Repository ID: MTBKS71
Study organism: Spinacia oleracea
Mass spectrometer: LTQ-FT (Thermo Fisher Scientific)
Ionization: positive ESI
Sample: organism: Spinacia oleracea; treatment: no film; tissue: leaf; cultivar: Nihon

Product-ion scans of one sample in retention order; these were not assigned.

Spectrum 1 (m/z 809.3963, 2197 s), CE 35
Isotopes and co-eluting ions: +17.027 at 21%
dominant (over 50%): m/z 780.4022
major (20 to 50%): m/z 781.3079, 680.3505, 791.4520
minor (5 to 20%): m/z 790.5774, 678.7798, 735.4431, 697.2366, 395.7628, 698.3433
trace (up to 5%): m/z 792.4951, 379.1849, 629.7056, 361.8760, 436.1427, 535.3995, 243.0518, 679.4711, 736.4316, 764.2664, 664.7267, 682.3514

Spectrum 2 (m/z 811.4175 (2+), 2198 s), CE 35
dominant (over 50%): m/z 736.5769, 680.0798
major (20 to 50%): m/z 737.3932
minor (5 to 20%): m/z 722.6601, 1164.4680, 1165.5017, 666.5684, 788.1229, 793.5010, 1222.4714, 1065.4106, 665.8008, 680.8802, 1221.4777, 1066.4277, 1166.5535, 727.8577
trace (up to 5%): m/z 994.3887, 788.9735, 681.5317, 723.4198, 308.2229

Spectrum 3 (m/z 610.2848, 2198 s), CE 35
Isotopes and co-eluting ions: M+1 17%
dominant (over 50%): m/z 448.1906, 397.1945
major (20 to 50%): m/z 449.1943, 398.2764, 577.1959
minor (5 to 20%): m/z 195.0617, 365.2280, 436.0775, 368.1217, 236.1432, 578.2308, 366.2901
trace (up to 5%): m/z 592.3090, 224.1058, 174.1098, 591.2966, 437.2208, 369.2200, 336.2567, 380.2029, 434.2559, 404.2332

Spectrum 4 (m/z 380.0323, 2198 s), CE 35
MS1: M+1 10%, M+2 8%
dominant (over 50%): m/z 311.9153
major (20 to 50%): m/z 311.0035
minor (5 to 20%): m/z 310.0002

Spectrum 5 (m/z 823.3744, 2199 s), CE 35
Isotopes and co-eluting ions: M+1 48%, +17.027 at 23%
dominant (over 50%): m/z 776.5689, 553.8020, 701.3143
major (20 to 50%): m/z 638.9189, 544.1674, 698.5334, 783.3932, 545.4240, 660.2411, 584.7136, 700.4045, 682.6014, 585.4971, 710.3990, 798.5679
minor (5 to 20%): m/z 487.3416, 548.2338, 661.3360, 740.1997, 526.2402, 521.7296, 534.0593

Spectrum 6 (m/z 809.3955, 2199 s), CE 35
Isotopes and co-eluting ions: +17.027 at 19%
dominant (over 50%): m/z 780.3148, 781.4330
major (20 to 50%): m/z 679.1243, 680.3756, 735.4803, 791.2690, 697.4631
minor (5 to 20%): m/z 492.1998, 379.1953, 665.1849, 792.3966, 790.3359, 681.2928, 726.8099, 721.4575, 634.1960, 552.1703, 618.0650, 763.6131, 702.7465
trace (up to 5%): m/z 361.9847, 766.5231

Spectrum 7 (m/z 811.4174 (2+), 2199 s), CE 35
dominant (over 50%): m/z 680.0313, 737.0164, 736.3088
major (20 to 50%): m/z 1164.4491, 722.6655, 1165.4875, 666.4747
minor (5 to 20%): m/z 665.7919, 788.4732, 681.0279, 1221.4642, 793.1667, 1222.4692, 787.8365, 1065.3296, 1066.4498, 994.4155, 1166.4656, 995.3963, 727.9853
trace (up to 5%): m/z 1223.4731, 308.2595

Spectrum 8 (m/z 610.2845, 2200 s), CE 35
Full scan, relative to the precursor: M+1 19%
dominant (over 50%): m/z 397.2056, 448.1738
major (20 to 50%): m/z 398.2954, 449.3186, 577.2496
minor (5 to 20%): m/z 195.1186, 436.0815, 365.2014, 368.1493, 236.2082, 578.3359, 366.2355
trace (up to 5%): m/z 434.1873, 592.2493, 224.1357, 174.1610, 336.2130, 369.2328, 437.0871, 192.1478, 591.2449, 413.1486

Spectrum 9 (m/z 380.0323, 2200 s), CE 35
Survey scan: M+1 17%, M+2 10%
dominant (over 50%): m/z 311.9858, 311.1522
minor (5 to 20%): m/z 310.0494

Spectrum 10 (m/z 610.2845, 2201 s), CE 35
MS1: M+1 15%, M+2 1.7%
dominant (over 50%): m/z 397.2157, 448.1398
major (20 to 50%): m/z 398.2466, 449.2142, 577.2070
minor (5 to 20%): m/z 195.1060, 365.2178, 436.1177, 368.1401, 236.1801, 578.2580
trace (up to 5%): m/z 366.1769, 592.2611, 348.1287, 174.1095, 224.1174, 380.2477, 437.2370, 336.1343, 434.2335, 413.2057, 192.0970

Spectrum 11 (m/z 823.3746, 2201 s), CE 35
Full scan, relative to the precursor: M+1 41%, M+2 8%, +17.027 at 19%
dominant (over 50%): m/z 544.2263, 554.0268, 810.4564, 526.2917, 682.5244, 423.5157, 729.1458
major (20 to 50%): m/z 693.0032, 605.3351, 413.2552, 675.5553, 691.5843, 759.0430, 677.7750, 776.9221, 731.5914
minor (5 to 20%): m/z 553.2700, 804.2667, 596.2645, 480.9200, 777.6900, 732.2546

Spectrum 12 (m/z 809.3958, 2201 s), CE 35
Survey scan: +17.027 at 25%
dominant (over 50%): m/z 780.3694
major (20 to 50%): m/z 781.4797, 678.7595, 791.4135, 790.4800, 680.4039
minor (5 to 20%): m/z 664.9346, 697.4305, 735.4550, 792.3774, 681.4133, 583.2590, 764.4847, 679.5927, 736.4633, 721.8692, 362.2239
trace (up to 5%): m/z 395.8589, 379.3191, 642.3346, 763.2525, 787.0294

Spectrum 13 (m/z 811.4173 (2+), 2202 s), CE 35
dominant (over 50%): m/z 737.0173, 736.3041, 680.4800, 679.8281
major (20 to 50%): m/z 666.0621, 1164.4701, 723.0280, 1165.4395
minor (5 to 20%): m/z 788.5668, 1221.4092, 793.0739, 1222.4535, 787.7918, 1065.4370, 722.2828, 1066.4395, 1166.4810, 727.6236, 794.0121, 994.3377, 666.9932
trace (up to 5%): m/z 728.4619

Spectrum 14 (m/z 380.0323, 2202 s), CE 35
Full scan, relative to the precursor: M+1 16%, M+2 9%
dominant (over 50%): m/z 311.9938
major (20 to 50%): m/z 311.1622
minor (5 to 20%): m/z 309.9999

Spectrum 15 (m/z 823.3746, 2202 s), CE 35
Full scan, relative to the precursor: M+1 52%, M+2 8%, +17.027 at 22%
dominant (over 50%): m/z 544.2113, 788.9625, 701.0968, 805.2999, 526.2968
major (20 to 50%): m/z 777.2123, 479.2037, 674.4464, 543.3228, 632.7299, 756.7740, 545.4564, 553.1857, 558.7899, 729.1979, 683.3786, 461.4862, 660.9842, 728.0363, 387.0888, 682.2590, 785.2715

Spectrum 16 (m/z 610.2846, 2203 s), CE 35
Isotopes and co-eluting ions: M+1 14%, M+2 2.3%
dominant (over 50%): m/z 397.2023, 448.2184
major (20 to 50%): m/z 577.2274, 449.1596, 398.1913
minor (5 to 20%): m/z 195.0988, 365.2228, 436.1049, 368.1165, 236.2142, 578.2361, 366.2370
trace (up to 5%): m/z 174.1358, 224.2700, 434.3088, 591.2177, 192.1638, 437.2490, 369.2335, 348.1135, 592.1965, 336.1821

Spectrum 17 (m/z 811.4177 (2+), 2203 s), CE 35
dominant (over 50%): m/z 736.9601, 680.0806, 736.2499
major (20 to 50%): m/z 788.0895, 1165.5057, 722.6179, 1164.4695, 666.4960
minor (5 to 20%): m/z 665.7499, 680.9166, 1222.4307, 1065.3413, 1221.4435, 1066.3882, 727.7005, 793.9847, 793.1476, 994.4659
trace (up to 5%): m/z 995.3961, 1166.4128, 788.8765, 728.4720

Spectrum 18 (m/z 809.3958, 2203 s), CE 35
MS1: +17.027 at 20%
dominant (over 50%): m/z 780.3843
major (20 to 50%): m/z 791.3500, 781.2835, 735.5092, 664.7088, 680.3578
minor (5 to 20%): m/z 681.1504, 679.2101, 379.2596, 792.5348, 697.3930, 558.6032, 763.5013, 561.6608, 790.3281
trace (up to 5%): m/z 778.8152, 671.1411, 413.1918, 698.5103, 492.2933, 773.4816, 464.3275

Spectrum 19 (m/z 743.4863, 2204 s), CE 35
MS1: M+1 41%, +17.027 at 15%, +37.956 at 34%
dominant (over 50%): m/z 571.3384
major (20 to 50%): m/z 656.1022, 684.4504, 646.7274, 607.2025, 694.1089
minor (5 to 20%): m/z 608.2012, 609.4948, 725.5107, 712.1167, 589.5024, 701.9284, 311.1729, 643.2978, 657.1396
trace (up to 5%): m/z 688.2222, 497.3952, 722.8444, 669.2834, 602.1114, 447.9470, 407.4075

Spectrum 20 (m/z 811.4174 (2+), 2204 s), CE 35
dominant (over 50%): m/z 736.5336
major (20 to 50%): m/z 680.4556, 679.7038, 666.0662, 1164.4512
minor (5 to 20%): m/z 737.4026, 722.6808, 1165.4629, 1221.4917, 787.9854, 793.1125, 1065.4160, 1222.5670, 1066.4174, 728.0992, 793.9347, 666.8771
trace (up to 5%): m/z 788.6889, 994.3494, 1166.4910, 995.4953, 671.7543

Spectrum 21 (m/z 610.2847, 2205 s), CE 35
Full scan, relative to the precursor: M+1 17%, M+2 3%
dominant (over 50%): m/z 448.1887, 397.2134
major (20 to 50%): m/z 398.2100, 577.2021, 449.2061
minor (5 to 20%): m/z 195.1828, 436.0147, 365.1942, 368.1882, 236.1103, 578.2032
trace (up to 5%): m/z 366.2852, 434.1751, 174.1100, 224.1767, 592.2561, 336.1154, 380.1853, 591.2311, 413.2855, 437.2255, 192.1034

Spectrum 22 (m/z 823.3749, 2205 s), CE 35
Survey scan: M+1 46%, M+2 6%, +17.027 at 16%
dominant (over 50%): m/z 553.5307, 544.2075, 526.3685
major (20 to 50%): m/z 805.0835, 487.0010, 622.3616, 413.4415, 414.4112, 802.2769, 701.1219
minor (5 to 20%): m/z 734.3744, 443.4305, 668.7212, 549.2543, 655.4865, 747.1338, 683.0607, 776.7866, 354.2396, 393.6614, 805.9307, 810.8391

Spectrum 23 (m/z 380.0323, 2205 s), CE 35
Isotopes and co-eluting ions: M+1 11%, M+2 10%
dominant (over 50%): m/z 311.9439
major (20 to 50%): m/z 311.0880
minor (5 to 20%): m/z 309.9915

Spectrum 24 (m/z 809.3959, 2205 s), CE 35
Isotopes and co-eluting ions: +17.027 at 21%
dominant (over 50%): m/z 780.3373
major (20 to 50%): m/z 791.3734, 781.4845, 680.2977
minor (5 to 20%): m/z 678.8423, 697.4440, 735.4410, 790.3674, 787.0356, 767.3497, 665.1633, 698.5673, 792.4683, 396.1929, 656.9276, 681.0707, 405.6641, 549.2708, 667.0756, 764.4028
trace (up to 5%): m/z 754.8180, 481.2128

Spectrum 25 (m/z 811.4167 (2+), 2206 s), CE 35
dominant (over 50%): m/z 736.9732, 680.0661, 736.2636
major (20 to 50%): m/z 666.0894, 1164.5035, 680.9235
minor (5 to 20%): m/z 788.0399, 1165.4467, 723.0135, 1221.4713, 1065.3385, 1222.4561, 793.1498, 722.3328, 727.6751, 1066.4514, 1166.4551, 788.9521, 666.9344, 793.8946
trace (up to 5%): m/z 308.2039, 1223.4871

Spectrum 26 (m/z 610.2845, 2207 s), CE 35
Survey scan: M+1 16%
dominant (over 50%): m/z 448.2166, 397.2231
major (20 to 50%): m/z 577.2012, 398.1830, 449.1912
minor (5 to 20%): m/z 195.1501, 365.1912, 436.0848, 368.1382, 236.2482, 578.2333, 366.2151
trace (up to 5%): m/z 592.1714, 437.2764, 224.2025, 434.1544, 348.3084, 591.2758, 192.2025, 336.2087, 413.3238, 369.3240

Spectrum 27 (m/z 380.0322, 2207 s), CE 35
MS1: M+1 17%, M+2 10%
dominant (over 50%): m/z 312.0030
major (20 to 50%): m/z 311.1877
minor (5 to 20%): m/z 309.9654

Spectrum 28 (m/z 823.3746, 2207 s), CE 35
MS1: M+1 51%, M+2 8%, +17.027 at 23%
dominant (over 50%): m/z 544.1926, 526.3077, 683.7674, 676.9589
major (20 to 50%): m/z 754.5964, 805.7272, 413.0240, 804.2639, 549.0505, 690.7750, 711.3456, 777.2009, 336.2781, 545.3487
minor (5 to 20%): m/z 600.3575, 611.1778, 561.5105, 513.4343, 800.9257, 535.3407, 701.3643, 379.8536

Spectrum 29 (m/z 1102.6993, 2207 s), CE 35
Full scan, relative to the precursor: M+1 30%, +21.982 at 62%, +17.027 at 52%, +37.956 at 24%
dominant (over 50%): m/z 666.2810, 665.2676
major (20 to 50%): m/z 1084.6626, 1044.3245, 648.2934, 647.2391, 486.2473
minor (5 to 20%): m/z 485.4124, 892.1460, 339.1397, 608.3121, 971.3049, 607.3485, 893.2867, 1083.9788, 504.1716, 989.3666, 340.2801
trace (up to 5%): m/z 745.9893, 357.1836, 487.1220, 633.2583

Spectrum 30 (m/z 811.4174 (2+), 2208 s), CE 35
dominant (over 50%): m/z 736.9650, 680.0433, 736.2294
major (20 to 50%): m/z 1164.4507, 788.0852, 722.5759, 1165.4316
minor (5 to 20%): m/z 666.4827, 665.7609, 680.9510, 1221.4512, 1065.4064, 1222.5076, 793.0360, 727.7024, 994.3725, 1066.4727, 793.8820, 1166.4683, 788.9394, 308.2047, 723.4282

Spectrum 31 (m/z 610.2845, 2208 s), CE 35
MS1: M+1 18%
dominant (over 50%): m/z 448.2167, 397.1956
major (20 to 50%): m/z 577.2399, 398.2084, 449.2751
minor (5 to 20%): m/z 195.0887, 436.1029, 365.1537, 368.1884, 236.1409, 578.2380
trace (up to 5%): m/z 366.2476, 592.2672, 348.1686, 437.1869, 434.2289, 591.2660, 380.2185, 174.2092, 369.2817, 196.1385, 224.2140

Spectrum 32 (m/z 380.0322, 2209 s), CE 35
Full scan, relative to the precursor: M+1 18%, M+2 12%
dominant (over 50%): m/z 311.9293
major (20 to 50%): m/z 311.0828
minor (5 to 20%): m/z 309.9908

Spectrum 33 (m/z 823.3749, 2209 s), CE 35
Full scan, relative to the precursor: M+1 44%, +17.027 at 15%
dominant (over 50%): m/z 553.6050, 544.2307, 526.4641
major (20 to 50%): m/z 546.5279, 602.3922
minor (5 to 20%): m/z 804.9819, 754.9903, 511.1785, 571.3500, 789.8774, 777.1782, 718.4647, 657.3173, 545.3074, 802.4002, 729.1499, 362.2142, 785.3871, 468.8899, 745.5737, 808.6767, 610.2202

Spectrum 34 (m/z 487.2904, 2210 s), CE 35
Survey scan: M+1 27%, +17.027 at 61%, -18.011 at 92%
dominant (over 50%): m/z 469.2787
minor (5 to 20%): m/z 391.2177, 325.1728, 215.2080, 415.1665, 451.1910
trace (up to 5%): m/z 431.2354, 433.2445, 359.1435, 375.2007, 187.1870, 275.0920, 470.0285, 394.9042, 460.1916, 459.2168, 323.2349, 145.1703, 196.9941, 377.2303, 341.3868, 413.3300

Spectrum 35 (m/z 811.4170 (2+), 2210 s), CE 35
dominant (over 50%): m/z 736.5652
major (20 to 50%): m/z 680.4885, 679.8010, 737.4056, 722.7317, 666.0344
minor (5 to 20%): m/z 1164.4648, 788.0422, 1165.4529, 793.2199, 1221.3732, 1222.5077, 1065.4988, 727.5815, 666.9942, 1166.5200, 994.2977, 728.4323, 1066.4727
trace (up to 5%): m/z 789.0295, 995.4826, 723.5020

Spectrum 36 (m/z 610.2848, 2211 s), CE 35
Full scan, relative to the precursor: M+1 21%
dominant (over 50%): m/z 397.2144, 448.1819
major (20 to 50%): m/z 398.2295, 577.2042, 449.2809
minor (5 to 20%): m/z 195.1682, 365.1770, 436.0336, 368.1285, 236.1252, 578.2932, 366.1699
trace (up to 5%): m/z 174.1367, 434.1897, 369.1933, 437.2548, 192.0787, 348.2521, 591.2698, 336.1321, 592.2063, 224.1440

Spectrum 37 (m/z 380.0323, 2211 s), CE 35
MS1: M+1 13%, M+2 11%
dominant (over 50%): m/z 311.9674
major (20 to 50%): m/z 311.0871
minor (5 to 20%): m/z 310.1418

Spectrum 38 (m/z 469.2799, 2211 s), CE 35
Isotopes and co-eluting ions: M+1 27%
dominant (over 50%): m/z 307.2074
major (20 to 50%): m/z 215.1728, 451.2960, 415.2456
minor (5 to 20%): m/z 433.2569, 233.2735, 341.2861, 323.2542, 173.1814, 159.1689, 231.1806, 239.2387, 227.2349, 187.2236, 171.1818, 201.1409, 377.2438, 275.3076, 269.2139
trace (up to 5%): m/z 299.1881, 305.3400, 147.1346

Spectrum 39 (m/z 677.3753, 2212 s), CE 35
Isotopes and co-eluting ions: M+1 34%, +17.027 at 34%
dominant (over 50%): m/z 602.8840
major (20 to 50%): m/z 497.4780, 544.2441
minor (5 to 20%): m/z 443.3027, 635.4476

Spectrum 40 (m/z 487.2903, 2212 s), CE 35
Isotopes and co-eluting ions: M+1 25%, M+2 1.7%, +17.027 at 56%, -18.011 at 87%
dominant (over 50%): m/z 469.2830
minor (5 to 20%): m/z 432.9953, 215.1750, 349.3067, 451.1385, 391.0362, 461.1978
trace (up to 5%): m/z 395.2489, 290.3633, 335.1433, 405.4459, 415.2119, 281.1838, 191.1928, 409.4865, 372.0496, 317.2750, 359.0888, 323.3459, 267.1189, 441.0111, 311.2126

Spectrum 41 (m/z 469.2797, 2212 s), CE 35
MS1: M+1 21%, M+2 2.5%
dominant (over 50%): m/z 307.2398
major (20 to 50%): m/z 451.2091, 415.2495, 215.1476
minor (5 to 20%): m/z 433.2177, 233.2794, 323.2838, 213.2358, 341.2393, 173.2234, 305.2937, 359.2711, 225.2624, 231.2714, 201.1597, 171.1281, 349.3511, 275.2701, 187.1517
trace (up to 5%): m/z 183.0132, 397.3072, 147.1734

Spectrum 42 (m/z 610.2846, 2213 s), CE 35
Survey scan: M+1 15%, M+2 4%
dominant (over 50%): m/z 448.1741, 397.2290
major (20 to 50%): m/z 449.2672, 577.2057, 398.2520
minor (5 to 20%): m/z 195.1022, 436.0715, 365.2434, 368.1921, 236.1723, 578.2875
trace (up to 5%): m/z 366.2255, 434.2697, 348.2487, 592.2221, 174.1250, 224.2493, 413.1962, 591.2897, 336.3133, 192.1658, 437.1857

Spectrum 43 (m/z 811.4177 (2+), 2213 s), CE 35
dominant (over 50%): m/z 736.5451, 680.0287
major (20 to 50%): m/z 666.0723, 737.4217, 1164.4302
minor (5 to 20%): m/z 723.0089, 1065.3882, 1165.4749, 788.0587, 680.9240, 1221.4592, 1222.4663, 722.3083, 793.0039, 727.6726, 1066.4799
trace (up to 5%): m/z 728.6434, 793.8824, 666.9268, 1166.4036, 994.4412, 1223.5349

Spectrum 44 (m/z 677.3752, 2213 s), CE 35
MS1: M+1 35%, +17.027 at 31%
dominant (over 50%): m/z 505.2823, 591.4749
major (20 to 50%): m/z 645.2676, 650.3935
minor (5 to 20%): m/z 313.3356, 511.9489

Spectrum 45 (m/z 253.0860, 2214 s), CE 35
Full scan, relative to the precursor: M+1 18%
dominant (over 50%): m/z 151.1260
major (20 to 50%): m/z 238.1623
minor (5 to 20%): m/z 129.1483, 225.1330
trace (up to 5%): m/z 167.1155, 165.1238, 185.2037, 239.2421, 179.1654, 170.9154, 211.1390, 105.1346, 190.0479, 123.0139, 226.1642

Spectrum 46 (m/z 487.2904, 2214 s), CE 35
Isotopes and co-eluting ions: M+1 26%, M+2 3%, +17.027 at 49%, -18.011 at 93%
dominant (over 50%): m/z 469.1341
major (20 to 50%): m/z 325.2629
minor (5 to 20%): m/z 391.2046, 403.3020, 422.9773, 349.3639, 430.7707, 451.4693, 341.2107, 359.1772, 433.2247, 397.2484, 428.9387, 235.2695, 363.3834, 473.1677, 415.2492, 275.1544
trace (up to 5%): m/z 405.1112, 159.0168, 233.2964, 245.1703

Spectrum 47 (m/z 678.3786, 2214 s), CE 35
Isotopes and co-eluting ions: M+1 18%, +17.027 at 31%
dominant (over 50%): m/z 537.3479
minor (5 to 20%): m/z 349.3737, 337.1500, 516.1559, 518.7821, 646.2401, 660.2610
trace (up to 5%): m/z 521.1909, 352.3091, 641.8914, 422.2350, 603.7688

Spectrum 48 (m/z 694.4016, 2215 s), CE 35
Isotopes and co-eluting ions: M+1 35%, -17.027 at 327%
dominant (over 50%): m/z 623.2272, 507.3922, 596.4290, 522.6863

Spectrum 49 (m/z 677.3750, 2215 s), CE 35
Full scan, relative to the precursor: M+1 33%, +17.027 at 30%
dominant (over 50%): m/z 514.1299, 546.1871, 421.4670

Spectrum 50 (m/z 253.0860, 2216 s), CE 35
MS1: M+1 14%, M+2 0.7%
dominant (over 50%): m/z 151.1279
minor (5 to 20%): m/z 238.1622, 129.1361, 225.0814, 239.1251
trace (up to 5%): m/z 197.2074, 194.1107, 103.0690, 183.1434, 152.1401, 184.9613, 211.0904, 189.2446

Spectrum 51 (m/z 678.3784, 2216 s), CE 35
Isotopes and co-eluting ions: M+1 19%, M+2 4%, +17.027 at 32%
dominant (over 50%): m/z 537.3705
major (20 to 50%): m/z 503.4541
minor (5 to 20%): m/z 283.0359, 480.3431, 602.3359, 321.2416, 547.5380, 490.2618, 478.2433
trace (up to 5%): m/z 333.2820

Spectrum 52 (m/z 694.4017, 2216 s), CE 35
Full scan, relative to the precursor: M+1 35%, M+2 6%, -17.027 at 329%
dominant (over 50%): m/z 353.1826, 335.3423
major (20 to 50%): m/z 261.1729
minor (5 to 20%): m/z 263.1246, 514.8006, 513.8456, 278.8775, 317.2937, 237.9184, 497.5826, 256.3154, 201.1375

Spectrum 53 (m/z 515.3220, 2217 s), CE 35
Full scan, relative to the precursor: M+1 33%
dominant (over 50%): m/z 497.1154, 494.9841, 479.3531, 335.1649, 395.1700, 423.2863
major (20 to 50%): m/z 461.2408, 437.2562, 337.4137, 353.1760, 269.2690, 261.1718, 469.6872, 301.3005, 279.2349

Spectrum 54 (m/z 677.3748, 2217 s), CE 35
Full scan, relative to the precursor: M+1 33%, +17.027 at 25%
dominant (over 50%): m/z 334.9907

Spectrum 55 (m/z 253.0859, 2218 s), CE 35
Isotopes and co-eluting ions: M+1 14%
dominant (over 50%): m/z 151.0824
minor (5 to 20%): m/z 238.1144, 129.0842, 225.1901
trace (up to 5%): m/z 197.1551, 182.9420, 239.1382, 211.2007, 165.2144, 140.9091, 185.1738, 152.0188, 146.9364

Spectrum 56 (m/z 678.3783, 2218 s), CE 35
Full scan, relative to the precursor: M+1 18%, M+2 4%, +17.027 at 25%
dominant (over 50%): m/z 537.3738
minor (5 to 20%): m/z 644.6038, 660.4832, 539.4739
trace (up to 5%): m/z 236.0580, 521.2825, 347.3646, 630.3536, 646.3745, 562.1785, 379.3041, 388.3701, 634.2294, 497.3149

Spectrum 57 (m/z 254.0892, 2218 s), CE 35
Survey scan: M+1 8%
dominant (over 50%): m/z 151.0433
minor (5 to 20%): m/z 238.0365, 129.1248, 152.0336, 225.2010
trace (up to 5%): m/z 197.2469, 179.2052, 239.1582, 226.1873, 167.2020, 182.2364, 185.0930, 178.2035, 119.1180, 165.1409

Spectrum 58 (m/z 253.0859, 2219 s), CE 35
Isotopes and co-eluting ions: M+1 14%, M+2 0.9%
dominant (over 50%): m/z 151.0538
minor (5 to 20%): m/z 238.0447, 225.1676, 197.1651, 129.1432, 185.2150
trace (up to 5%): m/z 179.1996, 238.7748, 182.1748, 194.1222, 152.0605, 182.9637

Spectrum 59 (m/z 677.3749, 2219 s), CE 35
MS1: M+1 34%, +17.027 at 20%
dominant (over 50%): m/z 645.0964

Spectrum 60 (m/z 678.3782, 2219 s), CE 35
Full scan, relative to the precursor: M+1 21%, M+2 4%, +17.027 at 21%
dominant (over 50%): m/z 537.3364
minor (5 to 20%): m/z 660.1946, 631.2894, 354.2396, 573.1523, 270.2452, 377.8185, 352.3471
trace (up to 5%): m/z 622.5532, 293.2554, 257.0513, 498.0613

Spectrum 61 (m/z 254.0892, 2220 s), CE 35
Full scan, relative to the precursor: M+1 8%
dominant (over 50%): m/z 151.0667
minor (5 to 20%): m/z 238.1139, 129.0421, 225.0957, 152.0976, 197.2445, 167.1471
trace (up to 5%): m/z 239.2221, 179.2163, 103.1147, 185.2069, 210.8100, 130.1110, 226.1445, 251.1219, 165.1041

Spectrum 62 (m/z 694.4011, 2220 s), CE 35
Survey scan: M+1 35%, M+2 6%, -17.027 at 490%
dominant (over 50%): m/z 353.1422
major (20 to 50%): m/z 497.2342, 514.7353, 659.0644, 261.2354
minor (5 to 20%): m/z 335.2931, 439.2314, 663.1656, 283.1505, 577.8373
trace (up to 5%): m/z 478.8511, 253.2016, 595.5165, 553.4240, 596.5241

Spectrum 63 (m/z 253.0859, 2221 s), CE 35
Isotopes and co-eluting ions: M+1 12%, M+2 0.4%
dominant (over 50%): m/z 151.0946
minor (5 to 20%): m/z 238.1722, 225.1687, 129.1040
trace (up to 5%): m/z 152.1593, 197.2178, 103.0033, 191.1269, 165.1832, 223.8986, 182.1670
